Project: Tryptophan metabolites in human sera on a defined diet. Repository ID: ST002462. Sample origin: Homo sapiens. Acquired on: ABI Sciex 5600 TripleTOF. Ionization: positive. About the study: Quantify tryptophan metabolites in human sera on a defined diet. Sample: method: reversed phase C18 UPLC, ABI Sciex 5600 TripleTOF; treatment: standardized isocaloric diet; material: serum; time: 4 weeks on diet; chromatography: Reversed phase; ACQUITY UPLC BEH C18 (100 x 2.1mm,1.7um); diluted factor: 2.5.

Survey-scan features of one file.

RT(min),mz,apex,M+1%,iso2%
0.65,110.018,2.9e3,-,-
0.73,156.093,1.8e3,-,-
0.73,272.977,1.8e3,-,-
0.73,408.971,1.6e3,25,17
0.77,327.092,2.2e3,10,-
0.77,336.058,1.3e3,9,-
0.81,430.968,5.2e4,25,3
0.81,362.972,3.3e4,8,2
0.81,498.966,3.2e4,-,-
0.81,446.946,6.6e3,6,10
0.81,378.948,4.1e3,8,13
0.81,294.975,4.0e3,8,3
0.85,226.977,6.3e4,5,-
0.85,191.098,1.6e3,-,-
0.88,106.960,2.0e3,-,-
0.88,200.063,1.8e3,-,-
0.92,158.980,4.1e4,-,-
0.92,90.984,1.7e4,-,-
0.92,219.108,3.4e3,-,-
0.96,203.075,6.8e4,16,-
0.96,162.129,3.6e4,-,-
0.96,280.125,1.2e4,-,-
0.96,114.076,1.1e4,-,-
0.96,140.082,1.1e4,-,-
0.96,104.116,9.3e3,-,-
0.96,241.058,1.6e3,-,-
1.00,116.081,1.3e4,-,-
1.00,245.103,5.2e3,-,-
1.00,70.070,2.3e3,-,-
1.00,233.090,1.4e3,-,-
1.04,118.097,1.9e4,7,-
1.04,294.039,3.6e3,-,-
1.04,166.100,2.7e3,-,-
1.11,196.129,3.8e3,-,-
1.11,229.180,2.6e3,15,-
1.15,130.098,8.9e3,8,-
1.15,84.087,2.8e3,-,-
1.19,79.027,9.7e4,-,-
1.19,64.002,1.5e4,-,-
1.23,182.101,1.2e4,-,-
